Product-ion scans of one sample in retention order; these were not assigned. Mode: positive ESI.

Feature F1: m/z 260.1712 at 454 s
Ion m/z,I(rel)
130.0686,5
131.0664,7
146.0661,6
147.0677,13
159.0630,6
175.0638,100
186.0552,14
189.0820,14
228.1117,6
258.1446,15

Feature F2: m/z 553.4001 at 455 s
Ion m/z,I(rel)
195.1380,4
260.1616,5
263.2002,6
313.1824,100
314.1806,12
315.1807,6
550.6176,9
553.3984,7

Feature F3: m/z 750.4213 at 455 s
Ion m/z,I(rel)
387.2178,6
653.3218,5
693.3555,13
709.3849,100
710.3890,39
711.3799,38
712.3880,12

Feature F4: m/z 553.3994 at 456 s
Ion m/z,I(rel)
263.2039,6
286.1778,7
298.3440,6
312.1626,7
313.1848,100
313.3235,6
314.1878,18
315.1765,7
550.6381,12
553.3967,14

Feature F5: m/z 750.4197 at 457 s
Ion m/z,I(rel)
693.3599,6
694.3493,6
695.3505,4
709.3826,100
710.3852,35
711.3816,37
712.3922,15

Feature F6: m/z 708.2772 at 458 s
Ion m/z,I(rel)
279.1160,13
299.0214,9
461.0670,10
651.2026,28
652.2085,11
653.2068,10
667.2397,100
668.2359,47
669.2299,34
670.2433,10

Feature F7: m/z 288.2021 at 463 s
Ion m/z,I(rel)
145.0061,4
146.0581,8
155.0759,5
159.0698,5
175.0682,17
186.0565,15
188.0732,19
189.0768,7
286.1812,30
288.1998,100

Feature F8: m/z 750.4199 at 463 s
Ion m/z,I(rel)
693.3544,7
695.3430,6
709.3857,100
710.3914,37
711.3807,52
712.3775,11

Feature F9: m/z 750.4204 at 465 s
Ion m/z,I(rel)
441.2679,9
573.2238,11
617.5108,9
654.3145,13
695.3642,15
701.4480,9
709.3861,100
710.3882,37
711.3815,48
712.3708,19

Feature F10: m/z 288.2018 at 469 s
Ion m/z,I(rel)
146.0635,17
147.0692,17
175.0647,43
176.0674,19
186.0614,54
189.0781,13
201.0766,10
202.0811,11
286.1794,48
288.1980,100

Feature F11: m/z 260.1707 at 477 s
Ion m/z,I(rel)
146.0579,32
147.0688,29
158.0728,20
174.0630,16
175.0620,100
176.0632,42
188.0668,15
243.1466,17

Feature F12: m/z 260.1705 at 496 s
Ion m/z,I(rel)
147.0680,14
159.0929,11
162.0766,5
175.0647,28
176.0698,25
186.0530,10
188.0718,23
189.0758,12
245.1196,7
260.1687,100

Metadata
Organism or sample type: Pseudomonas aeruginosa
Instrument: microTOF LC
Study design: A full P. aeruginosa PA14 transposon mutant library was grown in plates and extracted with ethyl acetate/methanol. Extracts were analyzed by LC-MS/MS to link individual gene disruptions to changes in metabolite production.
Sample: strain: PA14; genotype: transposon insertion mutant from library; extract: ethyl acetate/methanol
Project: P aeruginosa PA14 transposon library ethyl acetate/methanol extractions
